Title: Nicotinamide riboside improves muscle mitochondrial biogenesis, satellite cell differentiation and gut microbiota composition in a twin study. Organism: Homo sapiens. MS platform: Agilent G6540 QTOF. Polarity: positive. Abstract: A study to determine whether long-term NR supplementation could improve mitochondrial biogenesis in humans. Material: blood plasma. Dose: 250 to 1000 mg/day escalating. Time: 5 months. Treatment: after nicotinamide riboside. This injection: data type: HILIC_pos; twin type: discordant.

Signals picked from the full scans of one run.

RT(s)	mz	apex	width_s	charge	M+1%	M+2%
677	382.335	4.2e2	6	-	-	-
677	244.265	4.1e2	4	-	-	-
678	237.233	7.0e2	29	-	-	-
678	162.064	4.0e2	7	-	-	-
678	410.353	3.9e2	5	-	-	-
678	199.181	5.1e2	11	-	-	-
678	83.060	4.6e2	11	-	-	-
678	760.580	4.3e2	40	-	-	-
679	245.194	7.1e2	12	-	-	-
679	710.212	6.8e2	10	-	-	-
679	306.280	5.7e2	8	-	-	-
679	394.313	5.0e2	12	-	-	-
679	198.185	4.4e2	7	-	-	-
679	172.098	4.2e2	9	-	-	-
679	250.178	4.0e2	8	-	-	-
680	358.093	8.1e2	21	-	-	-
680	213.144	7.8e2	32	-	-	-
680	147.983	7.5e2	5	-	-	-
680	344.226	5.1e2	6	-	-	-
680	508.546	4.0e2	20	-	-	-
680	462.323	5.1e2	23	1	44	-
680	440.382	4.9e2	10	-	-	-
680	394.167	4.0e2	6	-	-	-
681	309.298	6.4e2	6	-	-	-
681	116.070	5.1e2	7	-	-	-
681	400.303	5.1e2	9	-	-	-
681	226.121	4.4e2	3	-	-	-
681	243.207	7.8e2	13	-	-	-
681	92.933	5.1e2	20	-	-	-
681	784.585	3.9e2	9	-	-	-
682	209.164	6.4e2	7	-	-	-
682	325.201	5.9e2	23	-	-	-
682	432.281	5.7e2	12	-	-	-
682	312.164	4.6e2	3	-	-	-
682	349.294	4.5e2	9	-	-	-
683	213.197	8.0e2	9	-	-	-
683	283.176	6.2e2	21	-	-	-
683	211.168	5.1e2	12	-	-	-
683	147.054	4.6e2	7	-	-	-
683	272.187	4.0e2	12	-	-	-
683	318.025	3.9e2	7	-	-	-
683	159.155	6.4e2	6	-	-	-
683	290.284	6.2e2	19	-	-	-
683	294.252	4.4e2	6	-	-	-
684	145.985	1.2e3	21	-	-	-
684	243.134	8.6e2	25	-	-	-
684	601.472	8.3e2	5	-	-	-
684	347.315	5.9e2	6	-	-	-
684	234.223	8.0e2	4	-	-	-
684	225.124	4.5e2	7	-	-	-
685	381.341	8.6e2	19	-	-	-
685	352.319	6.3e2	13	-	-	-
685	157.170	6.2e2	43	-	-	-
685	237.169	5.6e2	3	-	-	-
685	294.206	5.5e2	9	-	-	-
685	454.369	5.0e2	4	-	-	-
685	563.467	3.9e2	9	-	-	-
686	234.097	7.4e2	25	-	-	-
686	408.332	5.2e2	37	-	-	-
686	392.339	4.1e2	16	-	-	-
686	542.428	4.0e2	15	-	-	-
686	422.349	5.9e2	30	-	-	-
686	172.097	4.9e2	20	-	-	-
686	572.452	4.2e2	13	-	-	-
687	702.534	7.3e2	9	-	-	-
687	240.194	6.6e2	6	-	-	-
687	181.170	5.4e2	10	-	-	-
687	244.265	4.8e2	2	-	-	-
687	171.150	4.6e2	8	-	-	-
687	138.102	4.6e2	13	-	-	-
687	199.131	1.2e3	19	-	-	-
687	195.185	7.9e2	7	-	-	-
687	288.253	5.2e2	9	-	-	-
687	406.202	5.2e2	4	-	-	-
687	484.400	4.9e2	4	-	-	-
687	421.352	4.0e2	9	-	-	-
688	366.373	1.1e3	62	-	-	-
688	137.070	9.0e2	4	-	-	-
688	216.195	6.0e2	27	-	-	-
688	183.102	5.3e2	19	-	-	-
688	547.398	5.1e2	16	-	-	-
688	255.204	4.7e2	12	-	-	-
688	133.081	4.7e2	5	-	-	-
688	349.297	4.2e2	7	-	-	-
689	164.143	5.6e2	23	-	-	-
689	732.547	5.5e2	10	-	-	-
689	711.210	4.6e2	32	-	-	-
689	305.266	4.2e2	5	-	-	-
689	149.024	4.8e2	5	-	-	-
689	129.101	4.8e2	6	-	-	-
689	172.134	4.7e2	12	-	-	-
689	170.154	4.3e2	10	-	-	-
689	198.186	3.9e2	9	-	-	-
690	300.202	7.0e2	8	-	-	-
690	112.039	6.9e2	6	-	-	-
690	111.055	5.8e2	8	-	-	-
690	294.253	5.6e2	5	-	-	-
690	272.258	4.3e2	9	-	-	-
690	211.088	3.8e2	9	-	-	-
690	243.210	7.2e2	5	-	-	-
690	498.400	5.0e2	8	-	-	-
690	453.347	4.7e2	6	-	-	-
690	152.101	4.5e2	4	-	-	-
691	226.124	3.9e2	7	-	-	-
692	297.243	5.0e2	16	-	-	-
692	294.212	4.9e2	6	-	-	-
692	200.164	4.1e2	28	-	-	-
692	716.552	4.0e2	24	-	-	-
692	185.166	4.0e2	6	-	-	-
692	337.328	7.0e2	12	-	-	-
692	146.060	4.1e2	4	-	-	-
693	227.171	1.6e3	4	-	-	-
694	280.238	6.4e2	25	-	-	-
694	251.185	6.2e2	18	-	-	-
694	528.430	5.8e2	3	-	-	-
694	152.117	5.2e2	7	-	-	-
694	147.055	5.1e2	10	-	-	-
694	392.287	4.0e2	9	-	-	-
694	318.024	3.8e2	10	-	-	-
694	213.140	5.9e2	10	-	-	-
694	227.212	5.0e2	8	-	-	-
694	572.460	4.3e2	7	-	-	-
694	169.089	4.2e2	7	-	-	-
695	156.138	6.0e2	15	-	-	-
695	240.195	4.7e2	6	-	-	-
695	216.160	4.3e2	9	-	-	-
695	150.076	7.5e2	7	-	-	-
695	208.169	6.1e2	20	-	-	-
695	312.162	4.8e2	18	-	-	-
695	305.267	4.1e2	13	-	-	-
696	234.099	5.7e2	15	-	-	-
696	319.286	5.7e2	28	-	-	-
696	421.354	4.6e2	13	-	-	-
696	107.070	4.5e2	20	-	-	-
696	211.171	4.3e2	15	-	-	-
696	311.184	4.2e2	9	-	-	-
696	311.228	3.9e2	9	-	-	-
696	708.512	3.9e2	4	-	-	-
697	223.216	6.3e2	12	-	-	-
697	237.231	5.8e2	9	-	-	-
697	306.280	4.1e2	6	-	-	-
697	786.203	3.9e2	12	-	-	-
697	139.050	9.4e2	18	-	-	-
697	133.075	5.8e2	6	-	-	-
697	484.396	5.2e2	7	-	-	-
697	211.143	4.4e2	15	-	-	-
697	732.548	4.0e2	10	-	-	-
698	227.173	1.6e3	9	-	-	-
698	124.039	5.8e2	7	-	-	-
698	601.465	5.2e2	6	-	-	-
698	528.420	5.1e2	4	-	-	-
698	708.506	5.1e2	12	-	-	-
698	110.060	5.1e2	15	-	-	-
698	350.289	4.4e2	4	-	-	-
698	344.231	4.9e2	6	-	-	-
698	228.134	4.4e2	6	-	-	-
698	341.135	4.3e2	8	-	-	-
698	200.200	4.2e2	18	-	-	-
698	166.122	4.1e2	4	-	-	-
699	347.317	6.2e2	7	-	-	-
699	394.316	5.8e2	6	-	-	-
699	157.133	5.6e2	21	-	-	-
699	256.173	5.2e2	6	-	-	-
699	410.343	4.3e2	6	-	-	-
700	181.170	4.6e2	12	-	-	-
700	155.115	4.3e2	6	-	-	-
700	256.228	4.0e2	10	-	-	-
701	123.055	6.3e2	6	-	-	-
702	378.326	1.2e3	29	-	-	-
702	615.490	7.7e2	15	-	-	-
702	262.253	7.5e2	62	-	-	-
702	251.154	7.5e2	6	-	-	-
702	354.337	6.3e2	12	-	-	-
702	352.320	6.2e2	15	-	-	-
702	252.124	5.1e2	6	-	-	-
702	508.544	4.0e2	18	-	-	-
702	74.096	4.0e2	12	-	-	-
702	224.129	9.2e2	6	-	-	-
702	337.325	8.9e2	17	-	-	-
702	364.308	8.6e2	4	-	-	-
702	209.163	8.0e2	9	-	-	-
702	372.347	7.9e2	7	-	-	-
702	452.356	6.1e2	6	-	-	-
702	406.201	5.5e2	9	-	-	-
702	354.333	5.1e2	7	-	-	-
702	197.129	4.5e2	9	-	-	-
702	196.148	3.9e2	6	-	-	-
703	440.383	6.5e2	23	-	-	-
703	198.160	5.1e2	8	-	-	-
703	422.346	5.0e2	6	-	-	-
703	169.086	4.3e2	5	-	-	-
703	227.210	3.9e2	8	-	-	-
703	343.295	4.5e2	21	-	-	-
703	294.207	4.4e2	9	-	-	-
703	629.501	4.3e2	15	-	-	-
704	462.320	6.3e2	32	-	-	-
704	256.263	6.2e2	15	-	-	-
704	279.160	6.1e2	9	-	-	-
704	369.349	5.4e2	7	-	-	-
704	126.110	4.3e2	18	-	-	-
705	242.224	6.5e2	4	-	-	-
705	197.080	4.1e2	6	-	-	-
705	341.357	3.9e2	13	-	-	-
705	185.166	3.8e2	9	-	-	-
706	422.349	6.2e2	15	-	-	-
706	244.264	4.6e2	6	-	-	-
706	290.287	4.5e2	7	-	-	-
706	344.226	7.2e2	5	-	-	-
706	300.201	7.0e2	17	-	-	-
706	218.078	6.2e2	21	-	-	-
706	206.192	5.4e2	6	-	-	-
706	280.236	4.4e2	12	-	-	-
706	470.396	4.0e2	7	-	-	-
707	243.208	8.0e2	16	-	-	-
707	152.117	6.8e2	4	-	-	-
707	178.123	4.5e2	21	-	-	-
708	454.375	8.2e2	9	-	-	-
708	138.102	5.3e2	20	-	-	-
708	312.158	4.6e2	6	-	-	-
708	484.402	3.9e2	9	-	-	-
708	234.222	9.7e2	8	-	-	-
709	214.181	8.4e2	24	-	-	-
709	169.088	6.5e2	9	-	-	-
709	123.054	4.3e2	2	-	-	-
709	256.177	4.1e2	5	-	-	-
709	242.222	9.4e2	23	-	-	-
709	226.122	7.7e2	3	-	-	-
709	566.567	6.2e2	7	-	-	-
709	498.401	4.6e2	12	-	-	-
709	528.430	4.1e2	2	-	-	-
709	703.538	4.1e2	21	-	-	-
710	392.286	4.6e2	12	-	-	-
710	283.281	4.0e2	9	-	-	-
711	659.512	5.9e2	21	-	-	-
711	156.139	4.2e2	6	-	-	-
711	629.504	4.1e2	7	-	-	-
711	161.070	4.0e2	13	-	-	-
711	453.343	4.0e2	7	-	-	-
711	394.165	9.4e2	10	-	-	-
711	178.159	8.3e2	13	-	-	-
711	289.293	8.1e2	4	-	-	-
711	645.503	4.4e2	7	-	-	-
711	182.135	4.4e2	13	-	-	-
711	283.175	4.3e2	15	-	-	-
711	711.212	4.3e2	15	-	-	-
711	110.060	4.2e2	23	-	-	-
711	200.129	3.9e2	7	-	-	-
712	547.400	5.2e2	12	-	-	-
712	679.505	4.5e2	6	-	-	-
712	318.025	3.9e2	10	-	-	-
712	117.102	1.3e3	37	-	-	-
712	251.185	6.3e2	7	-	-	-
712	708.509	5.1e2	13	-	-	-
712	359.097	4.7e2	10	-	-	-
713	378.321	8.0e2	7	-	-	-
713	216.196	6.7e2	5	-	-	-
713	484.408	5.1e2	12	-	-	-
713	294.207	4.8e2	12	-	-	-
713	127.086	4.7e2	6	-	-	-
713	305.264	4.2e2	6	-	-	-
714	123.055	5.7e2	20	-	-	-
714	251.158	5.2e2	3	-	-	-
714	138.098	5.1e2	5	-	-	-
714	421.351	3.9e2	7	-	-	-
714	277.199	9.9e2	23	-	-	-
714	131.162	9.3e2	11	-	-	-
714	213.144	7.9e2	10	-	-	-
714	496.340	6.7e2	5	-	-	-
714	364.307	5.8e2	6	-	-	-
714	107.070	5.4e2	27	-	-	-
714	356.078	5.3e2	21	-	-	-
714	228.230	4.3e2	12	-	-	-
714	547.394	4.1e2	6	-	-	-
714	224.178	4.1e2	10	-	-	-
715	396.359	7.3e2	10	-	-	-
715	256.173	5.2e2	16	-	-	-
715	149.024	4.4e2	3	-	-	-
716	429.339	7.6e2	21	-	-	-
716	224.128	5.7e2	7	-	-	-
716	336.272	4.7e2	5	-	-	-
716	786.202	4.0e2	16	-	-	-
716	406.199	4.0e2	4	-	-	-
716	230.174	7.0e2	16	-	-	-
716	209.163	6.8e2	6	-	-	-
716	585.476	6.4e2	39	-	-	-
716	111.055	6.2e2	5	-	-	-
716	272.258	6.0e2	27	-	-	-
716	153.103	5.2e2	7	-	-	-
716	155.082	3.9e2	8	-	-	-
716	297.239	3.9e2	4	-	-	-
717	309.298	8.6e2	18	-	-	-
717	306.279	7.1e2	6	-	-	-
717	181.170	6.0e2	12	-	-	-
717	211.142	4.9e2	5	-	-	-
717	208.133	4.6e2	8	-	-	-
717	300.204	6.5e2	4	-	-	-
717	171.149	6.4e2	18	-	-	-
717	172.098	5.5e2	16	-	-	-
717	172.133	5.3e2	15	-	-	-
717	452.356	4.0e2	10	-	-	-
718	347.315	7.3e2	11	-	-	-
718	114.063	6.9e2	6	-	-	-
718	200.127	6.7e2	5	-	-	-
718	225.197	4.8e2	4	-	-	-
718	466.379	4.1e2	9	-	-	-
719	199.129	1.3e3	51	-	-	-
719	240.196	5.7e2	7	-	-	-
719	164.143	5.5e2	15	-	-	-
719	498.403	5.1e2	10	-	-	-
719	254.144	4.5e2	9	-	-	-
720	243.207	7.2e2	9	-	-	-
720	454.375	6.7e2	26	-	-	-
720	410.347	5.3e2	17	-	-	-
720	528.429	5.3e2	7	-	-	-
720	142.122	4.6e2	16	-	-	-
720	182.961	4.0e2	5	-	-	-
720	408.332	6.4e2	12	-	-	-
720	422.346	6.0e2	8	-	-	-
720	156.138	5.9e2	7	-	-	-
720	211.147	5.3e2	4	-	-	-
720	366.316	4.2e2	6	-	-	-
720	453.348	3.9e2	11	-	-	-
721	364.306	4.8e2	11	-	-	-
722	354.335	6.6e2	11	-	-	-
722	153.138	6.1e2	12	-	-	-
722	200.164	5.3e2	15	-	-	-
722	251.158	5.2e2	8	-	-	-
722	280.239	4.2e2	5	-	-	-
722	133.077	7.7e2	9	-	-	-
722	145.075	4.8e2	7	-	-	-
722	349.289	4.1e2	7	-	-	-
723	336.324	2.5e3	5	-	-	-
723	351.330	1.1e3	18	-	-	-
723	138.102	6.5e2	13	-	-	-
723	496.341	5.2e2	6	-	-	-
723	150.076	5.1e2	30	-	-	-
723	167.117	4.6e2	9	-	-	-
723	629.499	4.0e2	15	-	-	-
723	238.188	4.4e2	18	-	-	-
723	298.249	4.2e2	6	-	-	-
724	325.202	8.6e2	15	-	-	-
724	290.285	6.9e2	11	-	-	-
724	115.086	4.7e2	12	-	-	-
724	508.543	4.0e2	13	-	-	-
724	149.023	3.9e2	6	-	-	-
725	227.171	1.7e3	10	-	-	-
725	181.170	7.3e2	8	-	-	-
725	198.158	6.6e2	5	-	-	-
725	352.322	5.6e2	12	-	-	-
725	224.127	6.4e2	9	-	-	-
725	209.160	5.6e2	9	-	-	-
725	226.121	5.3e2	3	-	-	-
725	211.140	4.0e2	3	-	-	-
726	213.143	8.0e2	6	-	-	-
726	365.344	8.0e2	13	-	-	-
726	645.498	4.8e2	23	-	-	-
726	131.081	4.7e2	2	-	-	-
727	322.285	1.1e3	54	-	-	-
727	251.184	5.1e2	9	-	-	-
727	155.117	7.0e2	5	-	-	-
727	178.123	4.9e2	6	-	-	-
727	344.228	4.6e2	10	-	-	-
727	183.144	4.0e2	6	-	-	-
727	563.465	4.0e2	22	-	-	-
728	520.339	5.1e2	15	-	-	-
728	141.103	5.0e2	7	-	-	-
728	300.200	6.7e2	9	-	-	-
728	211.170	5.5e2	16	-	-	-
728	170.126	4.5e2	5	-	-	-
728	288.252	4.5e2	5	-	-	-
728	128.107	4.3e2	29	-	-	-
728	305.268	3.9e2	12	-	-	-
729	279.161	5.6e2	4	-	-	-
729	406.204	5.4e2	10	-	-	-
729	528.432	5.1e2	13	-	-	-
729	256.177	4.8e2	5	-	-	-
729	199.176	4.7e2	7	-	-	-
729	429.336	4.3e2	9	-	-	-
729	542.428	4.1e2	14	-	-	-
730	528.437	7.3e2	6	-	-	-
730	394.162	5.4e2	6	-	-	-
730	196.125	4.7e2	8	-	-	-
730	267.170	4.3e2	5	-	-	-
730	318.026	4.2e2	19	-	-	-
730	209.200	3.9e2	7	-	-	-
731	410.348	6.2e2	5	-	-	-
731	228.230	6.0e2	9	-	-	-
731	272.227	5.9e2	8	-	-	-
731	251.152	4.6e2	7	-	-	-
731	400.301	4.4e2	4	-	-	-
731	145.077	4.3e2	3	-	-	-
731	199.131	1.1e3	11	-	-	-
731	311.188	5.0e2	8	-	-	-
732	572.459	6.3e2	10	-	-	-
732	121.089	4.9e2	3	-	-	-
733	213.146	7.1e2	6	-	-	-
733	300.203	6.9e2	7	-	-	-
733	210.154	4.4e2	4	-	-	-
733	267.227	4.2e2	7	-	-	-
733	356.317	3.9e2	5	-	-	-
